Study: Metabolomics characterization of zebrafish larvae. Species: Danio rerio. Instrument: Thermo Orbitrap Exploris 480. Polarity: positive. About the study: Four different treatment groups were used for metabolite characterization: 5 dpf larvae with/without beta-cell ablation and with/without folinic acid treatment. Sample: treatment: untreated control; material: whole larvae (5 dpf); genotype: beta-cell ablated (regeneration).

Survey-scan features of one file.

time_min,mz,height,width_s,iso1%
4.54,812.522,3.7e5,37,55
4.54,89.396,2.7e5,10,-
4.54,750.542,1.6e5,26,-
4.54,89.507,1.2e5,11,-
4.54,74.025,9.6e4,18,-
4.54,690.513,8.2e4,9,-
4.54,608.465,7.9e4,18,-
4.54,328.089,7.4e4,17,-
4.55,313.126,7.5e5,29,-
4.55,763.509,1.5e5,35,-
4.55,225.049,9.0e4,52,-
4.55,92.286,8.8e4,5,-
4.55,663.454,8.5e4,39,-
4.58,124.087,3.0e5,3,-
4.58,101.071,2.4e5,3,-
4.58,98.071,2.3e5,2,-
4.61,258.060,3.8e5,28,-
4.61,319.085,3.8e5,31,-
4.61,762.506,3.0e5,24,-
4.61,801.552,9.8e4,14,81
4.62,714.564,2.6e5,21,-
4.62,728.523,1.6e5,22,-
4.62,788.564,1.2e5,22,44
4.62,634.481,8.2e4,15,-
4.65,124.039,7.6e4,20,-
4.66,198.059,3.1e5,18,-
4.66,93.059,9.3e4,12,-
4.67,92.286,1.4e5,7,-
4.67,701.559,9.5e4,19,-
4.67,296.070,7.4e4,8,-
4.70,85.076,2.1e5,6,-
4.72,224.078,6.1e5,20,-
4.72,713.560,5.6e5,21,-
4.72,689.559,3.9e5,26,46
4.72,816.553,3.6e5,14,-
4.72,191.048,3.1e5,18,-
4.72,211.095,1.8e5,16,-
4.72,523.371,1.6e5,3,29
4.72,210.062,1.6e5,22,-
4.72,202.107,1.1e5,17,-
4.72,734.541,9.3e4,3,50
4.72,478.446,9.0e4,4,-
4.72,896.630,8.8e4,24,-
4.72,74.025,8.3e4,10,-
4.72,153.084,8.2e4,14,-
4.72,352.115,8.1e4,23,-
4.72,265.075,7.8e4,9,-
4.72,87.625,7.7e4,23,-
4.72,236.128,7.6e4,27,-
4.72,715.567,7.3e4,10,-
4.72,346.132,7.2e4,10,-
4.72,94.953,7.2e4,7,-
4.73,766.537,7.6e5,28,48
4.73,327.141,3.1e5,32,-
4.73,92.286,2.2e5,3,-
4.73,86.729,1.8e5,12,-
4.73,274.274,1.5e5,7,-
4.73,89.507,1.4e5,13,-
4.73,92.398,1.1e5,5,-
4.73,735.580,1.0e5,12,-
4.73,354.152,7.4e4,13,-
4.77,839.541,4.8e5,31,32
4.77,341.157,2.4e5,26,22
4.77,734.577,2.1e5,25,-
4.77,322.097,8.4e4,13,-
4.78,351.112,4.5e5,33,-
4.78,777.562,3.5e5,26,-
4.78,817.557,1.6e5,19,-
4.78,678.507,1.3e5,32,47
4.78,883.595,1.2e5,20,-
4.78,274.176,1.2e5,10,-
4.78,112.059,1.0e5,52,-
4.78,501.359,9.9e4,8,-
4.78,738.544,9.7e4,7,-
4.78,86.840,8.8e4,14,-
4.78,676.500,8.7e4,8,43
4.78,212.078,8.1e4,16,-
4.81,101.071,3.1e5,4,-
4.81,103.087,1.1e5,5,-
4.81,110.071,1.0e5,5,-
4.88,265.155,1.5e5,18,-
4.90,722.589,7.7e5,25,-
4.90,86.840,8.6e4,4,-
4.91,776.559,6.4e5,28,-
4.91,89.620,1.7e5,15,-
4.91,292.264,8.3e4,12,-
4.92,124.087,6.5e5,3,-
4.92,98.071,3.6e5,3,-
4.92,311.278,8.5e4,12,-
4.95,89.731,8.8e4,10,-
4.96,143.081,2.1e5,19,-
4.96,161.092,1.6e5,11,-
4.96,129.066,1.0e5,21,-
4.96,78.175,7.3e4,5,-
4.97,340.173,3.3e5,16,16
4.97,310.274,3.2e5,12,-
4.97,723.593,2.0e5,22,-
4.98,74.096,2.3e5,14,-
4.98,718.583,1.5e5,31,-
4.98,518.317,1.2e5,20,59
4.98,326.146,9.6e4,22,-
4.99,326.075,3.4e5,29,15
4.99,259.220,1.8e5,16,-
4.99,295.165,1.1e5,22,34
4.99,239.248,9.5e4,13,-
4.99,496.304,9.1e4,29,49
4.99,178.108,8.4e4,22,-
4.99,540.832,8.3e4,7,-
5.00,92.286,3.9e5,27,-
5.00,304.102,3.2e5,21,-
5.00,166.072,2.2e5,19,-
5.00,334.125,2.0e5,27,-
5.00,92.398,1.9e5,24,-
5.00,872.580,1.8e5,27,57
5.00,89.731,1.2e5,3,-
5.00,240.109,1.0e5,24,-
5.00,566.428,1.0e5,20,-
5.00,235.119,9.5e4,18,-
5.00,719.577,7.6e4,25,-
5.05,78.176,8.7e4,5,-
5.06,101.071,2.2e5,5,-
5.13,110.071,8.3e4,4,-
5.15,282.279,1.4e5,16,29
5.15,540.330,1.3e5,11,-
5.18,168.088,1.0e5,12,-
5.18,146.043,9.9e4,6,-
5.21,138.043,5.2e5,18,-
5.21,282.102,2.1e5,15,-
5.22,144.050,8.1e4,14,-
5.23,764.559,6.3e5,34,45
5.23,89.620,5.6e5,14,-
5.23,168.033,5.0e5,14,-
5.23,202.144,4.7e5,16,13
5.23,300.290,3.3e5,17,19
5.23,704.523,3.2e5,28,46
5.23,606.370,2.9e5,7,67
5.23,650.396,2.3e5,4,48
5.23,584.356,2.2e5,18,62
5.23,144.044,2.1e5,12,-
5.23,182.104,1.8e5,15,-
5.23,272.101,1.7e5,12,-
5.23,562.343,1.7e5,25,73
5.23,195.099,1.5e5,12,-
5.23,291.094,1.5e5,11,-
5.23,628.885,1.5e5,4,64
5.23,281.086,1.2e5,12,-
5.23,742.539,1.2e5,29,44
5.23,304.300,1.1e5,14,-
5.23,814.537,1.0e5,27,-
5.23,812.580,9.8e4,7,-
5.23,727.574,9.6e4,12,46
5.23,295.066,9.3e4,8,-
5.23,299.096,9.2e4,7,-
5.23,618.459,9.1e4,3,-
5.23,523.371,8.7e4,9,58
5.23,414.321,8.6e4,12,-
5.23,806.647,8.2e4,5,-
5.23,89.396,7.7e4,10,-
5.24,175.002,1.9e5,16,-
5.24,78.287,8.7e4,9,-
5.24,319.246,8.2e4,16,-
5.24,864.555,7.5e4,5,72
5.27,752.558,7.2e4,20,-
5.30,316.223,1.3e5,22,-
5.31,78.287,8.2e4,6,-
5.32,628.383,1.9e5,14,-
5.32,182.048,1.8e5,13,-
5.32,432.137,9.2e4,12,-
5.32,327.141,9.0e4,21,-
5.33,237.075,4.7e5,28,-
5.33,236.062,2.9e5,25,-
5.33,236.065,2.5e5,21,-
5.33,236.090,2.1e5,28,-
5.33,591.191,9.1e4,7,-
5.35,334.055,1.5e5,24,-
5.35,236.058,9.0e4,6,-
5.38,89.620,5.2e5,3,-
5.38,146.058,7.4e4,10,-
5.39,137.053,1.6e5,5,-
5.40,101.071,3.0e5,7,-
5.40,83.060,1.6e5,7,-
5.40,145.097,1.2e5,6,-
5.40,99.055,1.2e5,7,-
5.41,263.142,1.7e5,19,-
5.41,372.116,1.2e5,14,-
5.41,92.286,9.2e4,6,-
5.42,236.098,9.4e4,9,-
5.44,78.287,9.1e4,7,-
5.45,238.118,9.1e4,3,-
5.45,725.557,8.6e4,16,-
5.46,374.132,1.0e5,16,-
5.47,672.409,1.3e5,13,-
5.48,288.142,1.5e5,24,-
5.48,241.083,8.9e4,7,-
5.49,218.067,1.2e5,22,-
5.49,260.161,1.1e5,11,-
5.49,196.083,7.3e4,19,-
5.50,300.095,1.2e5,7,-
5.50,694.924,9.3e4,18,-
5.50,534.188,8.7e4,13,-
